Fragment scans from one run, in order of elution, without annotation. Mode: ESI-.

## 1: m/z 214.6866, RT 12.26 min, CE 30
77.0904 <84>,
81.0651 <85>,
191.1845 <99>,
191.2374 <85>,
197.1169 <100>

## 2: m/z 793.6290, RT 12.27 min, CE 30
60.9014 <30>,
62.0603 <55>,
112.9845 <52>,
135.9995 <32>,
181.7797 <34>,
250.9173 <33>,
302.8224 <100>,
411.9613 <33>,
420.3548 <39>,
492.5751 <33>,
726.7358 <34>

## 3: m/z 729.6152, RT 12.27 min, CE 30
52.0304 <27>,
62.0592 <35>,
128.9180 <27>,
156.9831 <27>,
267.2321 <83>,
268.2369 <40>,
281.2485 <62>,
302.8150 <29>,
302.8346 <100>,
307.3344 <31>,
323.3635 <27>,
468.5332 <34>,
655.5886 <26>,
685.0469 <28>

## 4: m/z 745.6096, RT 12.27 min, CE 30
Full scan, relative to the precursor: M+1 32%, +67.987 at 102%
72.0153 <25>,
214.2202 <100>,
494.3223 <31>,
541.4819 <24>,
615.0195 <28>

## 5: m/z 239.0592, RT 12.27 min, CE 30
52.9044 <10>,
214.2130 <41>,
214.2255 <12>,
223.0281 <100>,
225.9326 <12>

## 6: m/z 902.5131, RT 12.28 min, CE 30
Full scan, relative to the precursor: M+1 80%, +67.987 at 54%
95.0121 <22>,
152.9951 <29>,
155.8008 <20>,
302.8166 <43>,
302.8350 <100>,
432.1105 <25>,
439.7094 <24>,
702.3201 <31>

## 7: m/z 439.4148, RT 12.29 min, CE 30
52.9849 <46>,
65.0111 <47>,
152.9546 <49>,
265.2772 <53>,
302.8346 <100>,
321.0378 <50>

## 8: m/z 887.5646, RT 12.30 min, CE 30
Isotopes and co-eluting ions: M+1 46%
62.0880 <38>,
97.9792 <20>,
101.8963 <20>,
101.9177 <17>,
219.1329 <20>,
242.7867 <19>,
283.2652 <24>,
302.8342 <100>,
305.2480 <34>,
621.5513 <23>,
703.0384 <34>,
706.1998 <21>

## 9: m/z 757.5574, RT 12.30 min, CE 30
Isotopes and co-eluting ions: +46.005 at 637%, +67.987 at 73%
57.9237 <34>,
76.9672 <34>,
190.8873 <35>,
204.8816 <34>,
267.2327 <81>,
302.8173 <47>,
302.8371 <100>,
374.6667 <36>,
488.8453 <40>,
702.0035 <40>

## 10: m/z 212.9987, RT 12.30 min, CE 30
112.9845 <4>,
114.0922 <3>,
139.9211 <3>,
141.8850 <3>,
163.2010 <3>,
168.9885 <100>

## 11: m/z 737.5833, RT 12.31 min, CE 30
95.0522 <16>,
115.1277 <18>,
177.2211 <19>,
214.2251 <21>,
214.9082 <64>,
241.2176 <38>,
288.2921 <100>,
343.7284 <23>

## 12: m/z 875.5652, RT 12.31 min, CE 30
201.0461 <26>,
263.1443 <23>,
270.0551 <27>,
302.8340 <100>,
366.1604 <24>,
768.7349 <28>

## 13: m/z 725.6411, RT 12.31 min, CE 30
60.0429 <17>,
62.0571 <17>,
67.9152 <18>,
78.9576 <20>,
152.1053 <18>,
152.9949 <26>,
283.2642 <100>,
302.8201 <34>,
302.8418 <30>,
305.2487 <19>,
324.7494 <22>,
333.9799 <20>,
348.8544 <20>,
377.2711 <25>,
637.8413 <23>,
681.3196 <20>

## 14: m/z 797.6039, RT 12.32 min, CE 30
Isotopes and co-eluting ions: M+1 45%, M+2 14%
68.9947 <4>,
70.0790 <4>,
112.9845 <7>,
168.0435 <4>,
190.1801 <4>,
219.2772 <4>,
234.9052 <4>,
241.2168 <32>,
287.2855 <5>,
288.2925 <100>,
302.8354 <20>,
320.7749 <4>,
581.4064 <4>

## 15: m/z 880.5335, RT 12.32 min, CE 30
62.0672 <27>,
101.8884 <26>,
148.9609 <25>,
253.2167 <30>,
286.7380 <28>,
302.8362 <100>,
317.1034 <26>,
331.2644 <29>,
337.0410 <27>,
605.2888 <28>,
606.1948 <27>,
691.6703 <25>

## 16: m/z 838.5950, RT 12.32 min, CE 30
62.0857 <36>,
82.9958 <25>,
103.0247 <24>,
114.0857 <23>,
132.9164 <24>,
152.9950 <45>,
283.2652 <42>,
302.8239 <100>,
303.2344 <35>,
309.2799 <36>,
442.2798 <26>,
581.0624 <27>,
702.1963 <30>,
702.2567 <47>,
819.4029 <26>

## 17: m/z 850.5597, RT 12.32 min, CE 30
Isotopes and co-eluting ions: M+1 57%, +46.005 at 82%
62.0829 <23>,
74.8972 <22>,
152.1416 <22>,
188.2088 <25>,
220.2641 <25>,
256.8100 <22>,
262.9384 <23>,
302.8329 <100>,
601.4941 <26>,
625.0425 <25>,
629.4944 <25>,
702.2681 <26>

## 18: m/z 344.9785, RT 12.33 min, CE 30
75.0122 <17>,
82.0471 <19>,
111.1148 <21>,
125.1309 <19>,
139.0000 <19>,
202.1089 <21>,
212.9284 <100>,
280.9827 <68>,
302.8264 <23>,
338.8061 <22>

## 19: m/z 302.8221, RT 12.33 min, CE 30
50.3745 <30>,
57.7417 <31>,
59.5948 <33>,
64.2818 <33>,
71.4161 <34>,
81.3404 <31>,
83.4398 <34>,
169.1171 <30>,
181.7149 <32>,
214.9741 <100>,
214.9841 <37>,
217.5933 <35>,
253.6261 <34>

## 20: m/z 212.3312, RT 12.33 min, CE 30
61.9543 <7>,
112.9846 <9>,
118.8935 <6>,
118.9232 <10>,
167.0395 <5>,
168.9886 <100>

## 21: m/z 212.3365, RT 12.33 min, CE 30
107.1349 <6>,
118.9230 <11>,
120.9668 <5>,
160.8484 <6>,
168.9885 <100>,
186.0092 <5>,
190.7873 <5>,
193.9511 <5>,
201.0345 <6>

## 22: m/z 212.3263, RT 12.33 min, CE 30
71.8840 <4>,
118.9230 <6>,
139.9569 <4>,
168.9886 <100>

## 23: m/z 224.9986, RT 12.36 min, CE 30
51.0168 <18>,
68.9946 <26>,
88.0851 <20>,
111.0052 <100>,
130.9915 <28>,
132.9647 <16>,
139.8955 <17>,
176.9976 <18>,
181.0078 <29>,
204.9891 <21>,
214.7799 <18>,
224.9989 <76>

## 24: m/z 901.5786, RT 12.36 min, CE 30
172.9570 <49>,
177.7809 <46>,
195.1326 <43>,
246.8303 <55>,
302.8205 <100>,
302.8404 <98>,
327.9916 <46>,
369.8249 <49>,
388.3523 <53>,
501.1501 <57>,
616.3864 <59>,
644.3015 <52>,
690.1694 <50>,
701.5543 <86>,
773.4665 <56>,
792.8346 <54>

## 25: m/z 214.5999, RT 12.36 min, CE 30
96.0891 <83>,
102.0387 <82>,
105.0975 <100>,
171.2213 <84>

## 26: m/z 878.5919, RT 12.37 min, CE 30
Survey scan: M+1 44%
302.8381 <100>,
357.6994 <53>,
402.8195 <53>,
469.4242 <58>,
516.0331 <55>,
607.5682 <55>,
743.7612 <51>

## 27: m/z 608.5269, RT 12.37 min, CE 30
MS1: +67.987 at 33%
62.0949 <28>,
150.8783 <21>,
194.9931 <24>,
195.2142 <24>,
237.2656 <27>,
302.8373 <100>,
449.6903 <31>

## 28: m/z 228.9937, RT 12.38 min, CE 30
57.0088 <5>,
68.9945 <13>,
98.9506 <5>,
112.9844 <100>,
114.1507 <6>,
182.9877 <40>,
193.8036 <5>

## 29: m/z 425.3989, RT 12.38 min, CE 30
129.8775 <46>,
130.0864 <41>,
209.8617 <40>,
214.9024 <100>,
214.9144 <94>,
302.8183 <39>

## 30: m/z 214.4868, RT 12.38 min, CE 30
52.9206 <84>,
57.0266 <98>,
71.9750 <84>,
76.9146 <88>,
86.0309 <90>,
96.0896 <90>,
103.9504 <90>,
122.0960 <91>,
129.8722 <83>,
134.9252 <86>,
208.1439 <100>

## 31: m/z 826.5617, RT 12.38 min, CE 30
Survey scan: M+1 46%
62.0951 <56>,
76.0218 <32>,
141.8917 <42>,
153.8227 <30>,
211.9897 <30>,
302.8201 <69>,
302.8414 <100>,
303.2334 <68>,
338.9399 <33>,
519.0430 <34>,
554.8563 <42>,
569.0239 <34>,
636.8181 <37>,
707.1402 <38>

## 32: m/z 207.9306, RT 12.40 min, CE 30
58.9648 <75>,
69.9313 <77>,
95.9814 <100>,
115.0382 <80>,
122.0909 <87>,
145.9462 <89>,
183.0915 <88>

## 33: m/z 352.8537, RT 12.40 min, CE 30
55.0645 <20>,
55.9846 <18>,
66.0334 <17>,
124.0504 <19>,
159.8349 <20>,
212.2244 <100>,
212.2390 <36>,
302.8364 <26>

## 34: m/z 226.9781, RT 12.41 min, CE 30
54.9759 <3>,
68.9945 <21>,
112.9845 <100>,
124.9576 <2>,
158.9777 <5>,
181.9754 <3>,
202.1354 <3>,
203.9984 <3>

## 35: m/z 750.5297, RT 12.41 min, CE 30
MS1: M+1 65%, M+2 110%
52.9290 <37>,
62.0577 <59>,
82.9243 <34>,
255.2330 <52>,
302.8211 <100>,
302.8409 <60>,
315.3463 <37>,
387.1235 <35>,
403.9555 <35>,
453.8282 <40>,
701.3445 <47>,
739.5665 <36>

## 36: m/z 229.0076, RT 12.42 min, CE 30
68.9946 <9>,
88.1004 <5>,
112.9845 <100>,
144.0519 <6>,
182.9879 <37>

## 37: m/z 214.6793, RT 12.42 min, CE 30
52.0742 <16>,
62.0084 <18>,
112.0259 <17>,
128.9272 <14>,
142.0609 <17>,
211.1898 <83>,
211.2028 <100>

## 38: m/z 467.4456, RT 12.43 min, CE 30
62.0822 <15>,
89.8718 <19>,
111.9160 <14>,
115.8687 <14>,
198.7626 <17>,
211.1741 <25>,
211.1890 <100>,
211.2017 <25>,
254.1349 <17>,
273.8940 <13>,
294.8443 <16>,
302.8267 <31>,
343.1569 <15>,
377.1868 <14>,
377.2215 <14>

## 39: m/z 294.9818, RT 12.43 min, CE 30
50.9215 <21>,
90.0749 <21>,
173.2011 <25>,
184.0860 <26>,
211.9290 <25>,
213.0433 <31>,
213.0565 <100>,
230.9859 <93>,
292.8968 <24>

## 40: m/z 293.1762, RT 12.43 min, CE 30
187.2264 <21>,
214.2185 <100>,
221.1542 <31>,
236.1045 <38>,
247.7242 <20>

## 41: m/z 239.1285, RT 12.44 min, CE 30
56.8942 <10>,
57.0489 <12>,
133.0462 <11>,
133.0586 <11>,
147.8443 <14>,
195.1384 <29>,
214.2049 <37>,
214.2183 <18>,
223.0283 <100>

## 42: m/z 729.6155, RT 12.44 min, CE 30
61.9565 <25>,
74.0259 <20>,
88.9565 <19>,
89.0471 <21>,
269.2480 <27>,
270.2520 <31>,
279.2325 <97>,
280.2362 <100>,
290.9287 <20>,
302.8305 <36>,
313.1309 <22>,
327.3251 <23>,
333.0550 <25>,
347.2472 <21>,
403.1771 <23>,
438.3461 <23>,
483.3416 <25>,
665.8591 <26>,
695.7958 <25>

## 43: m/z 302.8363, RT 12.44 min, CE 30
206.9803 <17>,
212.9228 <100>,
259.2290 <21>

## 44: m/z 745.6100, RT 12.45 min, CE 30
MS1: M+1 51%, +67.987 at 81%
56.0873 <22>,
62.0739 <36>,
69.9547 <24>,
117.8699 <22>,
129.8375 <22>,
147.0543 <21>,
182.2167 <23>,
238.7930 <23>,
255.2329 <34>,
281.2487 <44>,
302.8333 <100>,
400.0043 <24>,
416.3229 <25>,
437.1131 <23>,
591.7762 <26>,
677.1198 <24>,
702.1436 <41>,
742.2749 <24>

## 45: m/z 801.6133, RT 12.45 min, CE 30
62.0628 <55>,
65.0179 <38>,
98.0437 <38>,
201.8849 <45>,
231.0471 <41>,
293.8884 <43>,
302.8202 <71>,
302.8400 <100>,
350.9665 <42>,
599.3300 <44>,
701.7523 <58>

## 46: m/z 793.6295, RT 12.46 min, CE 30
61.0133 <32>,
112.9846 <42>,
113.0559 <39>,
177.0367 <36>,
281.2484 <76>,
282.2523 <69>,
302.8331 <42>,
331.2647 <100>,
332.2685 <42>,
400.0040 <37>,
578.3483 <38>

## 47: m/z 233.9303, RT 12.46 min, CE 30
54.9530 <47>,
62.0754 <100>,
90.8643 <47>,
111.1010 <51>,
183.9907 <58>,
219.9642 <59>

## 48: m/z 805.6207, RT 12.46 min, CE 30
117.9093 <4>,
184.1498 <4>,
224.0697 <6>,
255.2327 <100>,
256.2362 <51>,
281.2482 <81>,
282.2520 <52>,
302.8202 <10>,
302.8416 <7>,
439.2851 <5>,
485.8148 <4>,
532.0807 <4>,
537.8264 <4>,
548.7985 <5>,
569.2194 <5>,
636.6840 <5>

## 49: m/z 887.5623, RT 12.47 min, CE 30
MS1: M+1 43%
61.9025 <29>,
100.9411 <26>,
156.0455 <27>,
261.9495 <26>,
301.7595 <27>,
302.8183 <60>,
302.8392 <100>,
305.2493 <35>,
365.7166 <26>,
435.1517 <29>,
703.5754 <56>

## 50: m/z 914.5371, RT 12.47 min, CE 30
108.1263 <33>,
112.9850 <43>,
129.8896 <34>,
241.0125 <84>,
272.1088 <32>,
283.2638 <100>,
302.8170 <63>,
302.8394 <96>,
332.2685 <50>,
395.1779 <38>,
603.1866 <38>,
703.5532 <44>,
703.6258 <33>

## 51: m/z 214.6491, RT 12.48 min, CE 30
63.9257 <83>,
79.9325 <93>,
181.0592 <100>

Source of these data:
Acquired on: Thermo Q Exactive HF-X Orbitrap
Run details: method: data-dependent MS2, negative mode; run type: pooled QC; material: Hep3B Cells; chromatography: Reversed phase; Thermo Accucore C30 (150 x 2.1mm,2.6um)
Title: Hep3B PNPLA3 wild type and PNPLA3(I148M) lipidomics
Accession: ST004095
